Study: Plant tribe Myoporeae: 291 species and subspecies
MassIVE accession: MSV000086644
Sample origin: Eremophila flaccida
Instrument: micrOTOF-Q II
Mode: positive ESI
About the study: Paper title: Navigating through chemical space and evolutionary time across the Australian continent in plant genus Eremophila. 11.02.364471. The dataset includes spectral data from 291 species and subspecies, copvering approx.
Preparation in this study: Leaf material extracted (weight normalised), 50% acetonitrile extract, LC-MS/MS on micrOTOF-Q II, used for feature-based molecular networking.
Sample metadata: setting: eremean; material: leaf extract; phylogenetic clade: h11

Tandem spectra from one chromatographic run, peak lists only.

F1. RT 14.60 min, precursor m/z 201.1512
dominant [above 60% of base peak]: [145.101]
major [25-60%]: [105.070]
minor [5-25%]: [117.070; 119.083; 129.068; 130.078; 131.086; 143.085; 146.103; 157.102; 159.118]
trace [below 5%]: [71.083; 91.058; 95.086; 115.055; 118.079; 128.070; 132.086; 133.098; 142.073; 144.092]

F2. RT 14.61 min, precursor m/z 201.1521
dominant [above 60% of base peak]: [145.101]
major [25-60%]: [105.070]
minor [5-25%]: [91.055; 117.069; 130.078; 131.086; 143.084; 144.094; 146.103; 157.098; 159.118]
trace [below 5%]: [106.072; 115.058; 116.059; 119.083; 129.072]

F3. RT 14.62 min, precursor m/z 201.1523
dominant [above 60% of base peak]: [145.101]
major [25-60%]: [105.070]
minor [5-25%]: [91.054; 117.068; 129.069; 130.077; 131.085; 143.087; 144.093; 146.105; 159.117]
trace [below 5%]: [106.073; 115.054; 116.062; 119.085; 128.058; 157.103; 160.120]

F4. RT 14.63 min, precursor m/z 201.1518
dominant [above 60% of base peak]: [145.102]
major [25-60%]: [105.070]
minor [5-25%]: [117.070; 129.069; 130.077; 131.086; 143.086; 146.105; 159.116]
trace [below 5%]: [91.054; 116.060; 119.088; 142.078; 144.093; 157.101; 158.111; 160.124]

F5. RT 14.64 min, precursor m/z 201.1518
dominant [above 60% of base peak]: [145.101]
major [25-60%]: [105.071]
minor [5-25%]: [91.053; 117.070; 129.069; 130.077; 131.085; 143.086; 144.092; 146.104; 159.118]
trace [below 5%]: [103.054; 106.073; 115.052; 116.060; 119.086; 128.060; 142.075; 157.101; 160.122]

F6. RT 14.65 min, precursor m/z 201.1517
dominant [above 60% of base peak]: [145.101]
major [25-60%]: [105.069]
minor [5-25%]: [91.055; 117.071; 129.071; 130.078; 131.085; 143.084; 144.094; 146.104; 159.117]
trace [below 5%]: [118.069; 119.087; 157.100; 158.108; 160.119]

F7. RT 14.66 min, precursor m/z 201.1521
dominant [above 60% of base peak]: [145.101]
major [25-60%]: [105.069]
minor [5-25%]: [91.053; 117.069; 130.077; 131.084; 143.086; 144.094; 146.103; 159.116]
trace [below 5%]: [115.053; 116.060; 119.085; 128.062; 129.070; 157.099; 160.121]

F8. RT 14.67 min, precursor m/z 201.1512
dominant [above 60% of base peak]: [145.101]
major [25-60%]: [105.070]
minor [5-25%]: [91.052; 117.070; 129.070; 130.078; 131.085; 143.086; 144.091; 146.105; 159.116]
trace [below 5%]: [106.073; 115.054; 116.063; 119.087; 128.065; 142.074; 157.104; 160.120]

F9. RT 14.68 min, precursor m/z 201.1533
dominant [above 60% of base peak]: [145.101]
major [25-60%]: [105.069]
minor [5-25%]: [91.054; 117.069; 130.078; 131.085; 143.086; 146.105; 159.116]
trace [below 5%]: [106.073; 115.055; 116.061; 119.086; 128.063; 129.071; 142.075; 144.095; 157.102; 158.108; 160.121]

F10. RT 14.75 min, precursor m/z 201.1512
dominant [above 60% of base peak]: [145.101]
major [25-60%]: [105.070]
minor [5-25%]: [91.056; 117.071; 130.077; 131.084; 143.087; 144.093; 146.106; 157.100; 159.117]
trace [below 5%]: [79.057; 115.053; 119.085; 128.062; 129.069; 132.088; 158.109; 160.120]

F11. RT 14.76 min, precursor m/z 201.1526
dominant [above 60% of base peak]: [145.101]
major [25-60%]: [105.069]
minor [5-25%]: [117.069; 130.078; 131.085; 143.086; 144.092; 146.105; 159.116]
trace [below 5%]: [91.057; 106.073; 115.055; 119.086; 129.071; 142.079; 157.101; 160.117]

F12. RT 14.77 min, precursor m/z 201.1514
dominant [above 60% of base peak]: [145.101]
major [25-60%]: [105.070]
minor [5-25%]: [91.054; 117.069; 129.069; 130.077; 131.084; 143.086; 146.104; 159.116]
trace [below 5%]: [115.054; 119.084; 128.065; 132.089; 144.092; 157.099; 160.124]

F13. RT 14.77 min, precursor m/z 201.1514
dominant [above 60% of base peak]: [145.101]
major [25-60%]: [105.071]
minor [5-25%]: [117.070; 129.069; 130.077; 131.085; 143.086; 144.093; 146.105; 159.116]
trace [below 5%]: [91.055; 106.074; 115.054; 116.063; 119.088; 128.062; 142.075; 157.102]

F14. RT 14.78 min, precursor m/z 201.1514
dominant [above 60% of base peak]: [145.101]
major [25-60%]: [105.069]
minor [5-25%]: [91.055; 117.069; 129.069; 130.077; 131.085; 143.087; 144.095; 146.104; 159.117]
trace [below 5%]: [79.053; 115.054; 116.061; 119.084; 128.061; 142.079; 157.103; 158.110; 160.116]

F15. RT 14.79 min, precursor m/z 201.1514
dominant [above 60% of base peak]: [145.101]
major [25-60%]: [105.070; 159.117]
minor [5-25%]: [91.054; 117.069; 119.086; 129.070; 130.078; 131.085; 143.086; 144.093; 146.105]
trace [below 5%]: [128.062; 142.077; 157.099; 160.088; 160.118]

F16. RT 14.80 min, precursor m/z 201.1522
dominant [above 60% of base peak]: [145.101]
major [25-60%]: [105.070]
minor [5-25%]: [91.055; 117.070; 130.078; 131.084; 143.085; 144.094; 146.104; 157.100; 159.117]
trace [below 5%]: [77.037; 106.075; 115.054; 119.086; 128.063; 129.069; 160.088; 160.123]

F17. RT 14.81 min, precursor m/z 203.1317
dominant [above 60% of base peak]: [105.070; 145.101]
major [25-60%]: [131.085; 143.084; 146.105; 159.118]
minor [5-25%]: [91.056; 106.074; 117.070; 119.047; 119.084; 128.062; 129.073; 130.077; 132.091; 142.079; 144.091; 145.066; 157.100; 159.080; 160.087; 160.116]

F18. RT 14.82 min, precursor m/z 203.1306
dominant [above 60% of base peak]: [105.070; 145.101]
major [25-60%]: [143.085; 146.104; 159.115; 160.088]
minor [5-25%]: [91.054; 106.075; 115.052; 117.069; 119.049; 119.085; 128.062; 129.070; 130.078; 131.086; 132.089; 142.077; 144.093; 145.065; 157.105; 160.113]

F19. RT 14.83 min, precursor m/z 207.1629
dominant [above 60% of base peak]: [123.080]
major [25-60%]: [95.086]
minor [5-25%]: [67.054; 69.071; 79.053; 81.030; 81.067; 83.049; 91.054; 93.070; 97.067; 97.096; 105.070; 107.084; 109.064; 121.097; 124.083; 133.102; 137.092; 147.115; 189.163]
trace [below 5%]: [109.104]

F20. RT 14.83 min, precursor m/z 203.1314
dominant [above 60% of base peak]: [105.070; 143.085; 145.100]
major [25-60%]: [128.062; 130.076; 131.083; 145.065; 146.104; 157.105; 159.113; 160.091]
minor [5-25%]: [91.055; 93.068; 106.072; 117.068; 119.087; 129.069; 132.088; 133.102; 142.080; 144.089; 156.092]

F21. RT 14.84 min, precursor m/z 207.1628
dominant [above 60% of base peak]: [123.080]
minor [5-25%]: [67.053; 69.069; 81.072; 83.049; 91.054; 93.069; 95.085; 105.067; 107.085; 109.067; 109.097; 119.088; 121.100; 124.084; 133.102; 147.115; 151.111; 164.122]
trace [below 5%]: [79.051; 95.048; 110.072]

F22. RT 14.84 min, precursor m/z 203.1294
dominant [above 60% of base peak]: [105.069; 143.085; 145.101]
major [25-60%]: [129.068; 131.083; 145.066; 146.103; 157.099; 159.116; 160.090]
minor [5-25%]: [91.053; 106.074; 117.070; 119.051; 119.086; 128.061; 130.079; 142.080; 144.091; 159.083; 170.105; 185.128]

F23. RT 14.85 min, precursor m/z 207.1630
dominant [above 60% of base peak]: [123.080]
major [25-60%]: [95.085]
minor [5-25%]: [67.054; 69.067; 79.053; 81.070; 83.049; 91.054; 93.068; 105.070; 107.083; 109.067; 109.099; 119.085; 124.084; 133.106; 137.132; 147.117; 151.111]
trace [below 5%]: [77.038; 96.090; 121.102]

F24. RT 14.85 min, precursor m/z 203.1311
dominant [above 60% of base peak]: [105.070; 143.085; 145.100]
major [25-60%]: [128.060; 145.063; 159.116; 160.089]
minor [5-25%]: [91.053; 109.099; 117.069; 119.049; 119.086; 130.076; 131.085; 142.082; 144.093; 146.066; 146.105; 156.092; 157.104; 159.076; 170.108]

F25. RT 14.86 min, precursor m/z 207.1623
dominant [above 60% of base peak]: [123.080]
minor [5-25%]: [67.054; 69.069; 79.055; 81.069; 83.049; 91.054; 93.071; 95.086; 105.070; 107.085; 109.064; 119.088; 124.082; 133.100; 137.129; 147.119; 151.112]
trace [below 5%]: [95.047; 97.066; 109.099; 189.163]

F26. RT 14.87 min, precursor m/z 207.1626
dominant [above 60% of base peak]: [123.080]
major [25-60%]: [83.049]
minor [5-25%]: [67.054; 69.070; 79.053; 81.070; 91.053; 93.071; 95.083; 105.072; 107.086; 109.064; 119.084; 124.083; 133.103; 137.093; 147.116; 151.109]
trace [below 5%]: [97.067; 106.074; 109.101; 137.131]

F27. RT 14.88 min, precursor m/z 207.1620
dominant [above 60% of base peak]: [123.081]
major [25-60%]: [83.048]
minor [5-25%]: [67.054; 69.072; 79.054; 81.070; 91.055; 93.070; 95.049; 95.085; 97.065; 105.070; 107.086; 109.064; 119.085; 124.083; 133.101; 137.133; 147.114; 151.116]
trace [below 5%]: [109.100; 121.099]

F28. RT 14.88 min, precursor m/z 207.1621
dominant [above 60% of base peak]: [123.081]
major [25-60%]: [83.048]
minor [5-25%]: [67.053; 69.070; 81.070; 91.054; 93.068; 95.049; 95.085; 97.064; 105.070; 107.086; 109.065; 119.085; 124.084; 133.101; 137.128; 147.117; 151.109]
trace [below 5%]: [79.050; 109.101; 121.099]

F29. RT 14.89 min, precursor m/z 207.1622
dominant [above 60% of base peak]: [123.081]
major [25-60%]: [95.084]
minor [5-25%]: [67.052; 69.070; 81.070; 83.049; 91.053; 93.071; 105.069; 107.087; 109.067; 124.084; 133.102; 137.129; 147.115; 151.110]
trace [below 5%]: [95.047; 96.088; 109.102; 121.103; 135.117; 149.131]

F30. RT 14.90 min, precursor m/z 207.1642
dominant [above 60% of base peak]: [123.080]
major [25-60%]: [83.049]
minor [5-25%]: [69.070; 79.053; 81.070; 91.054; 93.069; 95.086; 105.069; 107.085; 109.065; 124.082; 133.102; 137.093; 151.112]
trace [below 5%]: [67.055; 83.081; 109.101; 121.098; 137.134; 147.116; 189.162]

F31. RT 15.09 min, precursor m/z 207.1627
dominant [above 60% of base peak]: [123.080]
major [25-60%]: [83.049; 95.086]
minor [5-25%]: [67.054; 69.069; 81.070; 83.084; 91.056; 93.070; 97.065; 105.069; 107.085; 109.066; 109.102; 119.087; 124.082; 133.099; 137.133; 147.116; 151.110; 164.119; 165.124]

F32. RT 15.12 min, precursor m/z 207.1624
dominant [above 60% of base peak]: [123.081]
major [25-60%]: [81.069; 83.049; 95.086; 105.069]
minor [5-25%]: [67.054; 69.070; 79.053; 91.054; 93.069; 97.065; 107.085; 109.064; 119.087; 121.100; 124.084; 133.101; 137.131; 147.117; 151.112; 164.119]
trace [below 5%]: [165.124]

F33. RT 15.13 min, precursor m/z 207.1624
dominant [above 60% of base peak]: [123.080]
major [25-60%]: [81.070; 83.049; 95.086]
minor [5-25%]: [67.054; 69.069; 79.054; 91.054; 93.070; 97.064; 105.070; 107.085; 109.064; 109.101; 119.085; 121.101; 124.084; 133.100; 147.116; 151.111; 164.117; 165.128]

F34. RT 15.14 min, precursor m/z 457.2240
dominant [above 60% of base peak]: [283.095]
major [25-60%]: [119.083; 145.099; 147.115; 159.119; 269.077]
minor [5-25%]: [105.071; 148.116; 153.048; 165.019; 179.035; 180.029; 189.180; 193.063; 201.167; 257.084; 284.095; 297.106; 307.094; 387.159; 455.287; 457.223]

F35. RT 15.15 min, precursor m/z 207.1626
dominant [above 60% of base peak]: [123.081]
major [25-60%]: [83.049; 95.086]
minor [5-25%]: [67.055; 69.070; 79.054; 81.069; 91.055; 93.069; 95.048; 97.066; 105.070; 107.085; 109.064; 109.102; 119.086; 124.084; 133.100; 147.116; 151.111; 164.118]
trace [below 5%]: [165.128]

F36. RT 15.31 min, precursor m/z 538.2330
dominant [above 60% of base peak]: [520.235]
major [25-60%]: [99.047; 521.227]
minor [5-25%]: [137.092; 147.127; 149.115; 166.022; 173.133; 191.138; 202.069; 221.124; 233.153; 234.152; 267.157; 286.086; 300.086; 422.193; 502.214]

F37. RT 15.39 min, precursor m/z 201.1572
dominant [above 60% of base peak]: [105.070; 145.100]
major [25-60%]: [79.054; 130.076; 147.114; 159.119]
minor [5-25%]: [67.053; 69.067; 91.053; 93.066; 95.085; 107.086; 109.098; 117.072; 119.083; 129.073; 131.086; 143.083; 144.092; 146.107; 157.104; 161.128]

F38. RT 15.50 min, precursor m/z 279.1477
dominant [above 60% of base peak]: [177.055]
major [25-60%]: [145.028]
minor [5-25%]: [117.035; 146.029; 178.060]
trace [below 5%]: [89.036; 149.069; 150.061; 163.040]

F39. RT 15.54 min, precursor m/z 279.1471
dominant [above 60% of base peak]: [177.055]
major [25-60%]: [145.029]
minor [5-25%]: [117.032; 146.031; 149.058; 178.060]
trace [below 5%]: [89.036]

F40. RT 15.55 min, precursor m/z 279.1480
dominant [above 60% of base peak]: [177.055]
major [25-60%]: [145.029]
minor [5-25%]: [117.034; 149.061; 178.058]
trace [below 5%]: [89.037; 146.031; 195.067]

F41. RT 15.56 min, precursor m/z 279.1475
dominant [above 60% of base peak]: [177.055]
major [25-60%]: [145.028]
minor [5-25%]: [117.034; 149.060; 178.057]
trace [below 5%]: [89.039; 134.035; 146.032; 195.064]

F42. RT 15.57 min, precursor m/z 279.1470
dominant [above 60% of base peak]: [177.054]
major [25-60%]: [145.029]
minor [5-25%]: [89.037; 117.033; 149.063; 178.059]
trace [below 5%]: [146.030; 195.061]

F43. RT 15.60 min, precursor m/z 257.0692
dominant [above 60% of base peak]: [153.019]
major [25-60%]: [131.050]
minor [5-25%]: [103.053; 154.019; 173.059]
trace [below 5%]: [79.053; 93.067; 132.051]

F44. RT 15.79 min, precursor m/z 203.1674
dominant [above 60% of base peak]: [105.070]
major [25-60%]: [79.052; 81.071; 91.055; 93.070; 95.085; 107.085; 109.101; 119.085; 133.103; 145.099; 147.118]
minor [5-25%]: [67.053; 69.068; 77.038; 82.076; 117.072; 121.102; 123.116; 146.114; 159.117; 161.135]

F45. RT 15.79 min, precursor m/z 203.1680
dominant [above 60% of base peak]: [81.069; 91.054; 105.071; 119.086; 147.116]
major [25-60%]: [67.056; 79.053; 93.070; 95.086; 107.083; 109.103; 133.101]
minor [5-25%]: [69.068; 77.039; 106.076; 117.072; 121.098; 123.114; 135.112; 145.103; 160.124; 161.131]

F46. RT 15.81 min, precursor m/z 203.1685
dominant [above 60% of base peak]: [105.070]
major [25-60%]: [79.056; 81.069; 91.054; 95.085; 107.086; 109.100; 119.085; 147.118]
minor [5-25%]: [67.053; 69.068; 93.071; 96.093; 106.074; 120.089; 121.103; 123.116; 133.102; 135.117; 145.100; 161.131; 173.141]

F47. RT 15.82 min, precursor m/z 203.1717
dominant [above 60% of base peak]: [105.070]
major [25-60%]: [81.071; 91.053; 93.070; 95.087; 107.083; 119.084; 121.100; 147.118]
minor [5-25%]: [67.054; 69.069; 77.041; 79.055; 92.059; 106.073; 109.101; 117.074; 123.118; 133.100; 134.111; 145.102; 161.132]

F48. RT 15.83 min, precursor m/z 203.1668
dominant [above 60% of base peak]: [105.070]
major [25-60%]: [81.069; 91.055; 95.086; 109.100; 119.084; 147.118]
minor [5-25%]: [67.052; 69.069; 77.039; 79.054; 93.069; 106.076; 107.086; 117.070; 121.102; 123.120; 132.090; 133.099; 145.100; 146.103; 160.124]

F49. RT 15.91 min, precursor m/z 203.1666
dominant [above 60% of base peak]: [105.070]
major [25-60%]: [67.051; 81.070; 91.054; 95.085; 119.085; 133.099; 147.116]
minor [5-25%]: [69.069; 79.055; 93.069; 106.073; 107.085; 109.100; 120.085; 121.100; 123.120; 131.085; 145.099; 146.117; 160.122; 161.132]

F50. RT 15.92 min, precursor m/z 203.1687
dominant [above 60% of base peak]: [105.071; 119.085; 147.118]
major [25-60%]: [67.054; 81.070; 91.054; 95.085; 133.100]
minor [5-25%]: [69.069; 79.054; 93.069; 107.086; 109.100; 117.068; 120.087; 121.100; 123.126; 131.086; 134.108; 145.102; 159.115; 161.133]

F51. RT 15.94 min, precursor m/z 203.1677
dominant [above 60% of base peak]: [105.069; 119.084]
major [25-60%]: [81.070; 91.055; 93.069; 95.085; 107.086; 133.101; 147.117]
minor [5-25%]: [67.054; 69.069; 77.039; 79.053; 106.074; 109.102; 117.069; 121.100; 123.117; 145.100; 148.121; 160.120; 161.131]

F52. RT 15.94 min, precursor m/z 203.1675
dominant [above 60% of base peak]: [105.070]
major [25-60%]: [81.068; 91.056; 93.070; 95.086; 119.086; 133.102; 147.117]
minor [5-25%]: [67.055; 69.070; 79.055; 106.073; 107.085; 109.099; 117.074; 121.100; 131.084; 134.106; 145.100; 148.120; 159.132; 161.130]

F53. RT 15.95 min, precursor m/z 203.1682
dominant [above 60% of base peak]: [105.070]
major [25-60%]: [67.054; 81.070; 91.054; 93.070; 95.085; 119.087; 133.102; 147.117]
minor [5-25%]: [69.070; 77.040; 79.054; 106.074; 107.086; 109.101; 121.100; 134.106; 135.117; 145.098; 148.119; 160.126; 161.131]

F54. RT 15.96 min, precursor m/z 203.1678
dominant [above 60% of base peak]: [105.070; 147.118]
major [25-60%]: [79.053; 91.055; 95.086; 119.087; 133.101]
minor [5-25%]: [67.054; 69.071; 81.069; 82.074; 93.070; 106.073; 107.086; 109.101; 117.069; 121.103; 131.089; 145.102; 148.125; 159.115; 161.133]

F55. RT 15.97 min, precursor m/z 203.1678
dominant [above 60% of base peak]: [91.055; 105.069; 147.117]
major [25-60%]: [109.100; 119.086; 133.102]
minor [5-25%]: [67.053; 69.070; 79.053; 81.071; 93.070; 95.084; 106.073; 107.085; 117.070; 121.103; 131.085; 135.118; 145.099; 148.122; 159.115; 161.129]

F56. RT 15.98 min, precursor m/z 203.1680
dominant [above 60% of base peak]: [105.069; 119.086; 147.116]
major [25-60%]: [67.054; 81.069; 91.055; 93.068; 95.085; 133.102]
minor [5-25%]: [69.069; 77.038; 79.054; 106.076; 107.085; 109.102; 117.069; 121.100; 123.120; 131.086; 145.101; 159.116; 161.132]

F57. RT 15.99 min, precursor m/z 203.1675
dominant [above 60% of base peak]: [105.070; 147.116]
major [25-60%]: [67.052; 81.070; 91.055; 93.071; 95.085; 119.086; 133.100]
minor [5-25%]: [69.070; 77.040; 79.055; 106.074; 107.084; 109.101; 117.069; 121.099; 135.122; 145.100; 148.119; 149.133; 161.131]

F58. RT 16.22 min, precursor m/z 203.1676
dominant [above 60% of base peak]: [81.069; 93.069; 105.070; 119.086]
major [25-60%]: [79.054; 91.054; 107.085; 121.101; 147.117]
minor [5-25%]: [67.054; 69.070; 77.037; 95.085; 106.074; 109.101; 117.070; 123.116; 133.101; 145.099; 149.133; 160.124; 161.133]

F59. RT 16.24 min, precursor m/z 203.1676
dominant [above 60% of base peak]: [105.069; 119.086]
major [25-60%]: [79.053; 81.069; 91.054; 93.069; 107.085; 147.117]
minor [5-25%]: [67.054; 69.070; 77.038; 95.086; 109.100; 117.070; 120.088; 121.101; 131.083; 133.101; 145.101; 149.132; 160.124; 161.133]

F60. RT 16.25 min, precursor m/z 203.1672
dominant [above 60% of base peak]: [81.069; 105.070; 119.086]
major [25-60%]: [79.054; 91.054; 93.070; 107.085; 121.101; 147.116]
minor [5-25%]: [67.054; 69.069; 77.039; 95.086; 106.074; 109.101; 117.071; 131.086; 133.102; 145.101; 149.131; 160.124; 161.132]
